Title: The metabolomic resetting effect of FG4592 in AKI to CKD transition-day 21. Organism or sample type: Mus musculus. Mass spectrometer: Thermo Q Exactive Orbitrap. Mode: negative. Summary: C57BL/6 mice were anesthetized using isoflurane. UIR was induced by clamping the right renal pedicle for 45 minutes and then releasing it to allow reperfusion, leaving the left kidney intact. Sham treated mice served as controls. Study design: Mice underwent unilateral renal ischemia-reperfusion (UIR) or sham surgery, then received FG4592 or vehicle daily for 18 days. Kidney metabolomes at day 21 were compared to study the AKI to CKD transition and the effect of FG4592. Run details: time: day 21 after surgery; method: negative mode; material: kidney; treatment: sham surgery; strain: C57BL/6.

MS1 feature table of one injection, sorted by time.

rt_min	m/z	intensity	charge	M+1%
9.59	269.140	2.7e4	-	-
9.60	236.096	2.4e5	1	10
9.61	176.046	2.3e4	-	-
9.62	294.983	5.4e4	-	-
9.62	230.986	1.0e5	-	-
9.62	334.996	2.8e4	-	-
9.62	166.993	2.5e4	-	-
9.62	206.067	2.2e4	-	-
9.63	125.899	3.6e4	-	-
9.63	146.938	2.2e4	-	-
9.64	250.018	2.6e4	-	-
9.64	211.082	2.3e4	-	-
9.66	313.932	3.0e4	-	-
9.66	387.103	3.6e4	-	-
9.66	160.935	2.5e4	-	-
9.66	144.029	2.5e4	-	-
9.67	122.023	4.7e5	-	-
9.67	113.988	2.5e4	-	-
9.68	213.149	2.5e4	-	-
9.68	240.871	2.4e4	-	-
9.68	175.050	2.3e4	-	-
9.68	287.056	7.1e4	-	-
9.68	366.196	3.3e4	-	-
9.68	82.953	2.4e4	-	-
9.69	176.046	2.5e4	-	-
9.69	130.038	2.4e4	-	-
9.69	286.913	2.4e4	-	-
9.69	138.001	2.3e4	-	-
9.69	190.050	2.3e4	-	-
9.69	132.037	2.2e4	-	-
9.71	275.097	2.3e5	1	15
9.71	168.029	2.4e4	-	-
9.71	174.076	2.3e4	-	-
9.73	209.154	1.0e5	-	-
9.73	583.362	4.9e4	-	-
9.73	125.899	3.9e4	-	-
9.73	291.164	2.8e4	-	-
9.73	96.959	2.3e4	-	-
9.74	253.145	3.1e5	1	15
9.74	319.177	6.0e4	-	-
9.75	145.998	2.9e4	-	-
9.75	327.967	2.3e4	-	-
9.76	238.145	1.4e5	-	-
9.76	171.831	3.4e4	-	-
9.77	314.198	4.9e4	-	-
9.77	104.952	2.3e4	-	-
9.78	125.899	4.1e4	-	-
9.78	226.145	2.6e5	1	15
9.79	267.161	2.9e4	-	-
9.79	275.187	2.8e4	-	-
9.79	271.229	2.5e4	-	-
9.79	145.061	2.2e4	-	-
9.81	255.161	2.4e4	-	-
9.81	250.018	2.3e4	-	-
9.81	136.898	2.3e4	-	-
9.81	315.040	2.2e4	-	-
9.82	149.035	8.8e4	-	-
9.82	187.133	7.2e4	-	-
9.82	362.147	4.5e4	-	-
9.82	347.012	4.2e4	-	-
9.82	268.948	3.0e4	-	-
9.82	266.951	2.8e4	-	-
9.82	208.054	2.5e4	-	-
9.82	216.106	2.7e4	-	-
9.82	189.041	2.6e4	-	-
9.82	127.896	2.2e4	-	-
9.83	605.237	4.1e4	-	-
9.83	364.181	2.8e4	-	-
9.83	100.003	2.2e4	-	-
9.84	329.191	2.7e5	1	18
9.84	392.187	2.4e4	-	-
9.85	209.118	2.6e4	-	-
9.85	124.998	2.3e4	-	-
9.86	393.157	7.8e4	-	-
9.86	363.179	4.2e4	-	-
9.86	325.203	2.5e4	-	-
9.86	177.055	2.3e4	-	-
9.87	241.144	4.3e4	-	-
9.87	182.988	2.8e4	-	-
9.87	154.013	2.6e4	-	-
9.87	163.003	2.5e4	-	-
9.89	232.925	4.0e4	-	-
9.89	208.082	2.4e4	-	-
9.89	184.097	2.2e4	-	-
9.89	250.145	8.7e4	-	-
9.89	428.018	6.4e4	-	-
9.89	125.899	4.8e4	-	-
9.89	135.011	2.8e4	-	-
9.89	393.229	2.3e4	-	-
9.90	400.999	7.8e4	1	23
9.90	223.028	7.1e4	-	-
9.90	164.926	3.1e4	-	-
9.90	137.966	2.3e4	-	-
9.90	330.229	2.2e4	-	-
9.91	349.205	2.2e4	-	-
9.92	241.039	3.7e4	-	-
9.92	187.060	2.2e4	-	-
9.92	381.196	2.2e4	-	-
9.92	529.339	3.0e4	-	-
9.93	380.212	1.4e5	1	21
9.93	404.105	4.2e4	-	-
9.93	177.091	2.5e4	-	-
9.94	243.160	2.8e4	-	-
9.96	329.234	1.7e5	-	-
9.96	100.039	2.6e4	-	-
9.96	134.024	2.3e4	-	-
9.97	212.057	4.3e4	-	-
9.97	188.092	2.5e4	-	-
9.97	193.061	2.2e4	-	-
9.98	115.919	2.5e5	-	-
9.98	165.018	6.9e4	-	-
9.98	294.983	2.9e4	-	-
9.98	230.986	2.9e4	-	-
9.98	130.038	2.3e4	-	-
9.98	330.238	4.4e4	-	-
9.99	132.065	2.7e4	-	-
10.01	319.177	5.6e4	-	-
10.01	266.140	3.6e4	-	-
10.01	155.070	3.5e4	-	-
10.03	188.100	2.2e4	-	-
10.05	125.899	3.8e4	-	-
10.05	286.913	2.3e4	-	-
10.05	385.087	2.8e4	-	-
10.05	275.187	2.7e4	-	-
10.05	533.225	2.6e4	-	-
10.05	327.967	2.5e4	-	-
10.05	152.001	2.4e4	-	-
10.05	415.098	2.2e4	-	-
10.06	501.168	5.4e4	-	-
10.07	474.148	5.7e4	-	-
10.07	82.953	2.5e4	-	-
10.07	99.044	2.3e4	-	-
10.07	213.055	8.5e4	-	-
10.07	189.030	2.2e4	-	-
10.08	269.140	2.7e4	-	-
10.08	177.055	2.3e4	-	-
10.09	136.998	3.3e5	1	7
10.09	448.308	3.0e4	-	-
10.09	393.229	2.7e4	-	-
10.09	211.134	2.6e4	-	-
10.09	136.027	2.5e4	-	-
10.09	242.078	2.3e4	-	-
10.09	199.133	4.6e4	-	-
10.10	207.069	6.2e4	-	-
10.10	387.979	3.3e4	-	-
10.10	424.989	2.9e4	-	-
10.10	178.902	2.3e4	-	-
10.11	115.919	2.6e5	-	-
10.11	353.234	2.5e5	1	23
10.12	255.160	3.0e4	-	-
10.12	398.107	2.6e4	-	-
10.12	416.230	2.6e4	-	-
10.12	151.025	2.5e5	-	-
10.12	281.140	2.6e4	-	-
10.13	152.045	2.9e4	-	-
10.13	213.088	2.3e4	-	-
10.15	132.029	3.0e4	-	-
10.15	249.150	2.4e4	-	-
10.15	134.888	2.4e4	-	-
10.15	226.145	2.4e4	-	-
10.16	124.039	3.3e5	-	-
10.16	275.097	7.0e4	-	-
10.16	153.066	3.1e4	-	-
10.16	291.197	2.2e4	-	-
10.17	121.943	2.7e4	-	-
10.18	242.140	7.9e4	-	-
10.18	125.899	4.1e4	-	-
10.18	174.055	3.2e4	-	-
10.18	152.001	2.7e4	-	-
10.18	145.061	2.2e4	-	-
10.19	327.967	2.8e4	-	-
10.19	288.146	2.4e4	-	-
10.19	313.932	2.2e4	-	-
10.19	140.024	3.6e4	-	-
10.19	383.212	3.5e4	-	-
10.19	361.210	3.5e4	-	-
10.19	250.018	3.2e4	-	-
10.20	269.089	2.3e4	-	-
10.20	310.990	3.0e4	-	-
10.20	316.948	2.7e4	-	-
10.21	126.904	1.7e5	-	-
10.21	155.865	4.4e4	-	-
10.21	125.899	4.1e4	-	-
10.21	116.024	2.6e4	-	-
10.21	598.249	5.1e4	2	64
10.21	180.972	3.5e4	-	-
10.22	136.998	3.0e5	-	-
10.22	127.014	1.6e5	-	-
10.22	264.125	3.1e4	-	-
10.22	236.979	2.4e4	-	-
10.23	160.934	2.6e4	-	-
10.23	145.069	2.2e4	-	-
10.24	240.161	1.2e5	-	-
10.24	257.176	3.2e4	-	-
10.24	242.176	2.5e4	-	-
10.24	202.072	2.3e4	-	-
10.24	177.055	2.2e4	-	-
10.25	109.039	3.3e4	-	-
10.25	208.082	2.2e4	-	-
10.26	184.097	2.7e4	-	-
